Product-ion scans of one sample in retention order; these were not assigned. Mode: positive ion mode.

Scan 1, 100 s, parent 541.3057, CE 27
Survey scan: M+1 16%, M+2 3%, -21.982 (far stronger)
ProductMz: 86.0960 87.0993 146.9809 147.9842 335.2558 336.2591 357.2375 358.2410 481.2295 482.2327 541.3060
rel. int.: 15 3 100 9 9 36 4 15 11 79 24

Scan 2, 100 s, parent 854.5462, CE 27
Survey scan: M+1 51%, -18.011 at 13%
ProductMz: 86.0960 146.9808 335.2556 357.2376 481.2292 540.3023
rel. int.: 9 45 15 10 100 83

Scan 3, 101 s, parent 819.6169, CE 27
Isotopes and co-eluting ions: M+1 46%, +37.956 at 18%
ProductMz: 184.0721 500.3101 518.3205
rel. int.: 100 3 12

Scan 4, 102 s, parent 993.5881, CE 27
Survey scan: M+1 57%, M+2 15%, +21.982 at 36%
ProductMz: 184.0721 500.3102 518.3206
rel. int.: 100 4 13

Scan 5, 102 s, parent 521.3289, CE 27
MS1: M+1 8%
ProductMz: 86.0960 184.0721 185.0756 186.0764 187.0798 336.2590 337.2712 503.3191 521.3306
rel. int.: 3 100 54 65 14 4 3 3 3

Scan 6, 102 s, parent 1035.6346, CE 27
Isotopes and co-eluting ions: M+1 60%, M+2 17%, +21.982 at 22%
ProductMz: 184.0721 500.3100 518.3207
rel. int.: 100 3 15

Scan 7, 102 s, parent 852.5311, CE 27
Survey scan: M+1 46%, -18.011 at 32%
ProductMz: 86.0960 146.9808 335.2552 357.2370 481.2292 482.2326 540.3022
rel. int.: 7 42 15 9 100 4 84

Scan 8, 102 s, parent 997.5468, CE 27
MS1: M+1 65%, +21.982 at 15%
ProductMz: 335.2555 337.2712
rel. int.: 100 5

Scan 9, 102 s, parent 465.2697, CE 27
ProductMz: 91.0567 98.9819 113.9934 126.0595 162.1105 184.0721 215.1031 251.0272 343.0150 344.0139 360.0262 361.0236 362.0235 405.9274 405.9592 405.9907 432.0842 465.2696
rel. int.: 4 3 2 2 2 3 2 2 3 5 6 10 34 3 3 3 9 100

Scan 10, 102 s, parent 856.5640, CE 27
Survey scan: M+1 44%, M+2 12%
ProductMz: 86.0959 146.9808 335.2556 357.2372 481.2292 482.2326 483.2354 540.3022 541.3055 542.3077
rel. int.: 8 44 16 11 100 7 6 83 6 5

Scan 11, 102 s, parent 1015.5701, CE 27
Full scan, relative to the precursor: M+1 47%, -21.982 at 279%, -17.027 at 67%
ProductMz: 86.0960 146.9808 184.0721 335.2555 357.2372 481.2291 540.3023
rel. int.: 9 43 5 18 12 100 86

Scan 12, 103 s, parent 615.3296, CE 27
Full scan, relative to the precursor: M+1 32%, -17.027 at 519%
ProductMz: 337.2713 338.2747
rel. int.: 34 100

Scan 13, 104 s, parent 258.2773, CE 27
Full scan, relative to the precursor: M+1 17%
ProductMz: 85.1007 240.2668 258.2773
rel. int.: 1 8 100

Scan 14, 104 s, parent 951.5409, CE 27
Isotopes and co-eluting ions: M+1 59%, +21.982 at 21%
ProductMz: 335.2555
rel. int.: 100

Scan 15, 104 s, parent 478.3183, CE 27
ProductMz: 95.0851 200.1995 306.2769 335.2557 336.2591 337.2620 478.3185
rel. int.: 1 2 38 6 5 23 100

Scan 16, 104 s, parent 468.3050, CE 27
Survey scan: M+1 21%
ProductMz: 184.0721
rel. int.: 100

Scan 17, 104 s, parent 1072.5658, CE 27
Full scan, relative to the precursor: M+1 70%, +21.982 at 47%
ProductMz: 335.2555
rel. int.: 100

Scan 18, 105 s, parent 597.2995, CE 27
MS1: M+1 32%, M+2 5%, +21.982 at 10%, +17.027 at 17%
ProductMz: 81.0695 95.0851 155.0094 263.2351 337.2713
rel. int.: 3 4 5 4 100

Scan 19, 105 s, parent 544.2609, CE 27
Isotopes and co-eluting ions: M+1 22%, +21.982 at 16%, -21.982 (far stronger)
ProductMz: 110.0206 120.9653 184.0720 185.0756 186.0765 207.9966 337.2712 359.2538 439.2190 457.2294 544.2610
rel. int.: 4 14 18 6 4 100 32 4 3 11 5

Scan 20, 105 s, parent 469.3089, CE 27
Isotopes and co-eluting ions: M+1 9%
ProductMz: 184.0721 185.0755
rel. int.: 100 29

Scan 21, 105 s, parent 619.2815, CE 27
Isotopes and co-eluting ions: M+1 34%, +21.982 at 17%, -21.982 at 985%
ProductMz: 265.0066 283.0168 337.2711 439.2186 619.2811
rel. int.: 7 100 35 12 19

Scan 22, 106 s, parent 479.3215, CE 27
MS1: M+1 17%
ProductMz: 200.1996 306.2771 307.2803 336.2592 337.2617 338.2646 479.3216
rel. int.: 1 2 12 2 1 4 100

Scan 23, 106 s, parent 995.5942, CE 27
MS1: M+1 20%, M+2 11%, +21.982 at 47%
ProductMz: 86.0958 184.0720 185.0755 186.0765 335.2553 518.3212 519.3226 520.2375 520.3252
rel. int.: 3 100 20 6 6 8 7 23 6

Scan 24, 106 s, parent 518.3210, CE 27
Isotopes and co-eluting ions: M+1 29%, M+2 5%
ProductMz: 104.1064 184.0721
rel. int.: 4 100

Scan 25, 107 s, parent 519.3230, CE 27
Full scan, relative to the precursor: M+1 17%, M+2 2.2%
ProductMz: 104.1065 184.0724 185.0752 519.3247
rel. int.: 4 100 24 3

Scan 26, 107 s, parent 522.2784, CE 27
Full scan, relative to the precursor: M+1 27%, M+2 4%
ProductMz: 88.0389 263.2352 337.2716 350.2668
rel. int.: 3 3 100 3

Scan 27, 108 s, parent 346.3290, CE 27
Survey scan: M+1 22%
ProductMz: 88.0753 102.0909 284.2927 328.3188 346.3290
rel. int.: 2 1 34 3 100

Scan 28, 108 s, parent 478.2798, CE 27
ProductMz: 95.0851 200.1996 306.2771 335.2558 336.2591 337.2621
rel. int.: 4 9 100 21 15 74

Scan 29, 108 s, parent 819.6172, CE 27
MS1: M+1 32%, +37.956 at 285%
ProductMz: 104.1063 184.0721 500.3096 518.3206
rel. int.: 7 100 5 19

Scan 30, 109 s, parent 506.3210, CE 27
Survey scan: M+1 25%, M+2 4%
ProductMz: 184.0721
rel. int.: 100

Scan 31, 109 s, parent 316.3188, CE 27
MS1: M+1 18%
ProductMz: 85.1007 88.0752 106.0857 298.3081 316.3188
rel. int.: 1 5 17 1 100

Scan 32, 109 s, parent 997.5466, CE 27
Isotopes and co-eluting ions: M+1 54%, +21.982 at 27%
ProductMz: 335.2556 337.2713 476.2743
rel. int.: 100 5 3

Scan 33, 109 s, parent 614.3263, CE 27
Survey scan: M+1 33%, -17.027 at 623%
ProductMz: 155.0094 263.2349 337.2712
rel. int.: 3 3 100

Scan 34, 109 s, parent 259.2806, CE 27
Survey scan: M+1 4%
ProductMz: 85.1006 241.2704 259.2807
rel. int.: 1 8 100

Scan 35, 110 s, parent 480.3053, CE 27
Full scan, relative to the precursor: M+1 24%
ProductMz: 184.0721
rel. int.: 100

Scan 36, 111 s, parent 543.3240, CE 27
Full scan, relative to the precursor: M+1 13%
ProductMz: 86.0959 104.1064 105.1098 146.9806 184.0720 185.0755 484.2379 525.3127 543.3237
rel. int.: 5 25 6 4 100 21 12 5 10

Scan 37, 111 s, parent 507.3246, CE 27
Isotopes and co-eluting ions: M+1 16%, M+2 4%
ProductMz: 184.0721 185.0755 507.3241
rel. int.: 100 24 4

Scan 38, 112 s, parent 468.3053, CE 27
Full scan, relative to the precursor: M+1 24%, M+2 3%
ProductMz: 184.0721
rel. int.: 100

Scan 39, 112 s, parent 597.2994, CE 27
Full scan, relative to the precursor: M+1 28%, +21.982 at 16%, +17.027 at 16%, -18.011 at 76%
ProductMz: 81.0695 95.0850 155.0093 263.2350 337.2712
rel. int.: 4 4 9 5 100

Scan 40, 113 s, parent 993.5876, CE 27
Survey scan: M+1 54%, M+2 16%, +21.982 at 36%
ProductMz: 104.1064 184.0720 500.3100 518.3205
rel. int.: 21 100 10 40

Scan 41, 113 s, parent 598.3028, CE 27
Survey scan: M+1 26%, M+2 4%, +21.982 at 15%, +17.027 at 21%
ProductMz: 95.0851 109.1006 155.0093 263.2355 264.2383 337.2713 338.2747
rel. int.: 4 3 10 3 4 32 100

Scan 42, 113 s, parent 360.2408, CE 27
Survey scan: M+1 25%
ProductMz: 95.0849 125.0952 203.1261 224.1293 225.1372 238.1448 239.1523 301.1679 315.1834 330.1943 344.2095 345.1924 345.2173 360.2407
rel. int.: 2 1 1 7 2 9 5 2 2 1 10 1 30 100

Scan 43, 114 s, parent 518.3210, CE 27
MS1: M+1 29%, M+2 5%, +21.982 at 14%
ProductMz: 104.1065 184.0721 500.3104 518.3209
rel. int.: 23 100 6 9

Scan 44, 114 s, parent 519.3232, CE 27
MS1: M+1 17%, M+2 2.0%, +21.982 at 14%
ProductMz: 104.1065 105.1098 184.0723 185.0755 501.3141 519.3245
rel. int.: 23 5 100 24 8 12

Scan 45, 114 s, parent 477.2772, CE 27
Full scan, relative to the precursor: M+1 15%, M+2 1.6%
ProductMz: 81.0695 95.0851 305.2648 335.2558 336.2590
rel. int.: 3 4 4 12 100

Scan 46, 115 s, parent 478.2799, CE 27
ProductMz: 200.1994 306.2771 335.2558 336.2591 337.2620
rel. int.: 10 100 21 16 69

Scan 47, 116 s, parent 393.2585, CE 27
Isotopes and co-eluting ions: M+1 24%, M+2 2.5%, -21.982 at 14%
ProductMz: 126.0515 290.2433 335.3010 376.2565 393.2583
rel. int.: 1 1 1 3 100

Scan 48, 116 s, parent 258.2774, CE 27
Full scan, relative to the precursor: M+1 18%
ProductMz: 85.1008 240.2669 258.2773
rel. int.: 1 9 100

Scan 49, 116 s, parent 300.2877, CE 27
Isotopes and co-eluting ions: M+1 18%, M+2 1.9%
ProductMz: 100.0752 282.2772 300.2875
rel. int.: 7 100 22

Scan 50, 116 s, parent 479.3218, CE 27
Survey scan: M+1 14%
ProductMz: 200.1995 306.2771 307.2805 336.2602 338.2656 479.3216
rel. int.: 1 1 6 1 2 100

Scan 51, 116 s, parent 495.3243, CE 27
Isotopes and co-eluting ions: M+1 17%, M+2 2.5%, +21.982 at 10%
ProductMz: 184.0722 185.0755
rel. int.: 100 26

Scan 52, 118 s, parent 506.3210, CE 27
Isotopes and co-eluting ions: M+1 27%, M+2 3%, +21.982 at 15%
ProductMz: 104.1064 184.0721 337.2712 488.3102 506.3205
rel. int.: 16 100 3 4 6

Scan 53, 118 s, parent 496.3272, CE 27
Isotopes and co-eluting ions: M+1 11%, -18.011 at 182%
ProductMz: 184.0721 185.0756 186.0764
rel. int.: 100 41 30

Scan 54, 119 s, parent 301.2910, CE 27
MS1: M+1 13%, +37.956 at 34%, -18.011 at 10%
ProductMz: 100.0751 283.2805 301.2909
rel. int.: 6 100 24

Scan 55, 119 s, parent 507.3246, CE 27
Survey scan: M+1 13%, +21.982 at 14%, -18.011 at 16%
ProductMz: 86.0959 104.1064 105.1098 184.0721 185.0757 338.2748 489.3131 507.3255
rel. int.: 3 20 5 100 22 3 6 12

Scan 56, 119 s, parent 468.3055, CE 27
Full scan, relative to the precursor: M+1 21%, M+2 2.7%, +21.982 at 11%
ProductMz: 104.1065 184.0722 450.2950 468.3055
rel. int.: 31 100 8 11

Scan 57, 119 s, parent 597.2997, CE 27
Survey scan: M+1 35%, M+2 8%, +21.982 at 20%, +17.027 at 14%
ProductMz: 81.0695 95.0851 155.0094 263.2351 337.2713
rel. int.: 4 5 8 4 100

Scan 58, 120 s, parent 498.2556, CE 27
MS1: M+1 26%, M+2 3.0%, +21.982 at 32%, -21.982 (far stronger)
ProductMz: 120.9654 145.9967 164.0072 195.0014 207.1001 245.1156 249.1103 313.2717 335.2556 357.2375 375.2475 437.2034 455.2136 498.2553
rel. int.: 20 3 26 4 33 3 14 7 32 16 3 19 100 16

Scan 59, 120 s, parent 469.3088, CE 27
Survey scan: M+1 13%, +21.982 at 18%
ProductMz: 104.1064 105.1097 184.0721 185.0756 401.2360 451.2981 469.3087
rel. int.: 30 9 100 30 4 10 15

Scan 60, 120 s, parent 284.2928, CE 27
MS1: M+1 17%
ProductMz: 88.0752 284.2928
rel. int.: 3 100

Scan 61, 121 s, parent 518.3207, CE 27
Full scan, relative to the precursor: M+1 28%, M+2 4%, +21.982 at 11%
ProductMz: 104.1064 184.0721 500.3103 518.3207
rel. int.: 18 100 5 7

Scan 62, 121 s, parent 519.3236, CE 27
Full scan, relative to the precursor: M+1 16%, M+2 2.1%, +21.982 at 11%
ProductMz: 104.1064 105.1097 184.0721 185.0755 501.3137 519.3241
rel. int.: 18 4 100 24 6 8

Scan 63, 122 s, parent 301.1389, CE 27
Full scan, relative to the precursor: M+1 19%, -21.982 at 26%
ProductMz: 100.0752 283.2806 301.1389
rel. int.: 5 100 27

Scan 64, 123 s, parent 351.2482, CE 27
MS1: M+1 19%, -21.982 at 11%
ProductMz: 351.1973 351.2480 351.2986
rel. int.: 1 100 1

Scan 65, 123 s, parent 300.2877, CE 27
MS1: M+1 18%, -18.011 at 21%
ProductMz: 100.0751 282.2771 300.2875
rel. int.: 7 100 25

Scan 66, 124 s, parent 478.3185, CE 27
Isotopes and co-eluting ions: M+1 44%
ProductMz: 95.0849 109.1003 200.1992 306.2770 335.2554 336.2590 337.2612 342.2077 478.3183
rel. int.: 1 1 1 20 3 2 9 1 100

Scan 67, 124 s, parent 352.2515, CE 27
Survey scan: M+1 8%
ProductMz: 165.9278 352.2514
rel. int.: 1 100

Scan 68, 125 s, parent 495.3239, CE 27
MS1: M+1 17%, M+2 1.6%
ProductMz: 104.1065 184.0722 185.0756
rel. int.: 3 100 26

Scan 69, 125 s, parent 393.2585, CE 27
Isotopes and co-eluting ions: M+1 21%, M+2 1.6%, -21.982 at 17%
ProductMz: 376.2567 393.2583
rel. int.: 3 100

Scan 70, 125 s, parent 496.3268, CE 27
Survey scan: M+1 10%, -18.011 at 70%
ProductMz: 104.1064 184.0721 185.0756 186.0764 311.2560 478.3161 496.3268
rel. int.: 6 100 42 30 4 3 4

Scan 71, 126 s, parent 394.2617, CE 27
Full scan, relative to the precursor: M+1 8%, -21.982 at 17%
ProductMz: 100.1115 130.1311 216.9862 267.2475 343.7707 377.2594 394.2617
rel. int.: 1 1 1 1 1 4 100

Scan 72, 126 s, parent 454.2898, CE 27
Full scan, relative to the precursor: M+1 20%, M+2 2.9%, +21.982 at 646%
ProductMz: 282.2771
rel. int.: 100

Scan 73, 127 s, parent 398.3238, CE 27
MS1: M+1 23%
ProductMz: 85.0280 144.1011 219.2093 237.2198 339.2506 398.3238
rel. int.: 84 4 4 5 9 100

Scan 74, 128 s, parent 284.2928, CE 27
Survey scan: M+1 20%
ProductMz: 88.0753 102.0907 240.2667 284.2928
rel. int.: 3 1 1 100

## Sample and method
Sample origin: Helicoverpa armigera
Instrument: Thermo Fusion Tribrid Orbitrap
Study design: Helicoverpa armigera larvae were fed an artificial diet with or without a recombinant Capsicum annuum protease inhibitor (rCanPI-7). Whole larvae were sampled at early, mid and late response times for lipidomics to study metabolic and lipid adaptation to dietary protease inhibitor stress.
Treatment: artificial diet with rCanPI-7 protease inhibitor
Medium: artificial diet
Material: whole larvae
Method: positive mode
Time: early response (0.5-6 h)
Study: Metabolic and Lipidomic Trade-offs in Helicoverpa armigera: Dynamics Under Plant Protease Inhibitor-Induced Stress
